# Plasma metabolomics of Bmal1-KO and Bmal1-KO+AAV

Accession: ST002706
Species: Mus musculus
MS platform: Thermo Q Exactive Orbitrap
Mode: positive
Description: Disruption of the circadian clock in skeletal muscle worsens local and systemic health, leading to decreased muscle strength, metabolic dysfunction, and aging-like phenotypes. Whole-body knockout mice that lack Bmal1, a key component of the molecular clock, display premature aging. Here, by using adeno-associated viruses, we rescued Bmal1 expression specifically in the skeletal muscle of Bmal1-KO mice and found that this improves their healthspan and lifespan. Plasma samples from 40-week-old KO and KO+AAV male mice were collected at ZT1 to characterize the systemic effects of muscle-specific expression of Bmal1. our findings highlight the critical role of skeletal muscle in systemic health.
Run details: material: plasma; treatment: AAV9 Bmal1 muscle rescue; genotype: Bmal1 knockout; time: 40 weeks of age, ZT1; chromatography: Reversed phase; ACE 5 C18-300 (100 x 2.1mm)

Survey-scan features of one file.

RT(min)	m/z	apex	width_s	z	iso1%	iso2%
13.77	522.353	6.7e6	4	1	30	7
13.77	480.308	2.1e6	3	1	26	5
13.85	104.107	1.5e6	7	-	-	-
13.92	522.354	6.1e7	4	1	29	6
13.93	544.335	4.0e6	6	1	28	-
14.01	482.359	1.1e6	5	1	25	5
14.05	221.153	5.1e6	3	1	15	1
14.05	303.231	1.9e6	3	1	21	2
14.05	165.091	1.9e6	3	1	10	-
14.05	243.135	1.5e6	3	1	14	2
14.05	238.179	1.5e6	3	1	15	2
14.20	548.369	3.2e6	4	1	31	6
14.29	510.354	3.3e6	4	1	29	5
14.32	294.205	1.1e6	3	1	18	2
14.33	235.168	1.7e6	3	1	16	2
14.63	482.323	3.0e6	3	1	26	5
14.68	524.369	9.2e6	5	1	30	5
14.68	546.351	1.4e6	5	1	29	6
14.80	369.350	5.4e6	73	-	-	-
14.80	806.567	4.4e6	19	1	49	28
14.80	786.598	2.8e6	12	1	46	16
14.82	482.404	1.3e6	5	-	-	-
14.83	149.023	3.3e6	4	1	10	1
14.83	313.142	1.6e6	3	1	22	3
14.83	279.158	4.3e6	4	1	17	2
14.83	205.085	2.1e6	3	1	13	-
14.87	310.161	1.8e6	6	2	33	-
14.88	524.370	9.3e7	5	1	29	5
14.90	438.378	1.7e6	5	-	-	-
14.93	546.351	3.7e6	9	1	30	6
14.96	550.385	3.8e6	5	1	32	6
14.97	394.351	1.7e6	5	1	24	-
14.99	104.107	1.1e6	10	1	6	-
15.07	350.325	1.1e6	5	-	-	-
15.08	98.512	2.5e6	89	-	-	-
15.10	370.354	1.7e6	73	1	15	-
15.17	199.169	1.2e6	4	1	13	-
15.22	110.020	6.6e6	89	-	-	-
15.25	355.283	9.4e6	3	1	23	3
15.25	263.236	2.9e6	3	1	20	2
15.25	337.272	2.8e6	3	1	23	3
15.42	355.283	1.4e6	3	1	25	3
15.52	538.385	1.1e6	6	1	31	6
15.56	784.581	3.3e6	110	1	47	-
15.85	329.246	2.6e6	3	1	24	3
15.87	434.228	3.8e6	99	1	27	5
16.07	357.299	5.3e6	3	-	-	-
16.08	339.288	1.6e6	3	1	24	3
16.08	305.246	1.3e6	3	1	22	3
16.08	358.302	1.3e6	3	-	-	-
16.10	760.575	1.8e6	97	-	-	-
16.11	758.567	1.4e7	96	1	46	-
16.13	315.252	1.2e6	4	1	20	3
16.27	552.401	2.0e6	7	1	31	6
16.33	780.549	4.5e6	5	1	45	-
16.33	281.247	1.5e6	4	1	20	2
16.70	111.020	2.6e6	128	-	-	-
16.82	226.179	1.1e6	3	1	14	-
16.83	228.195	1.4e6	3	-	-	-
16.85	338.340	8.5e6	6	1	24	3
16.86	808.582	3.0e6	23	1	51	-
16.91	83.061	9.4e6	17	1	5	-
16.94	782.567	1.1e7	18	1	48	-
16.94	118.086	3.0e6	38	1	6	-
16.94	804.549	1.3e6	17	1	53	-
16.94	810.595	1.2e6	28	1	42	-
17.00	228.195	1.1e6	1	-	-	-
17.01	140.081	8.7e6	2	1	7	-
17.01	113.071	6.3e6	1	1	6	-
17.01	163.097	2.3e6	2	1	8	-
17.02	156.076	1.1e6	2	1	4	-
17.02	139.074	2.9e6	3	-	-	-
17.02	98.071	1.6e6	2	1	5	-
17.02	99.055	7.0e6	4	-	-	-
17.02	81.045	4.6e6	4	-	-	-
17.03	124.086	1.8e8	2	1	6	-
17.03	125.084	1.7e6	2	1	7	-
17.03	100.063	1.2e7	3	1	5	-
17.03	179.092	6.5e6	4	1	8	-
17.03	85.040	6.3e6	4	1	3	-
17.03	112.051	2.8e6	4	1	4	-
17.03	72.069	2.0e6	3	1	4	-
17.03	197.103	1.4e6	3	1	10	-
17.04	123.079	7.4e7	4	-	-	-
17.05	82.053	1.7e7	4	1	5	11
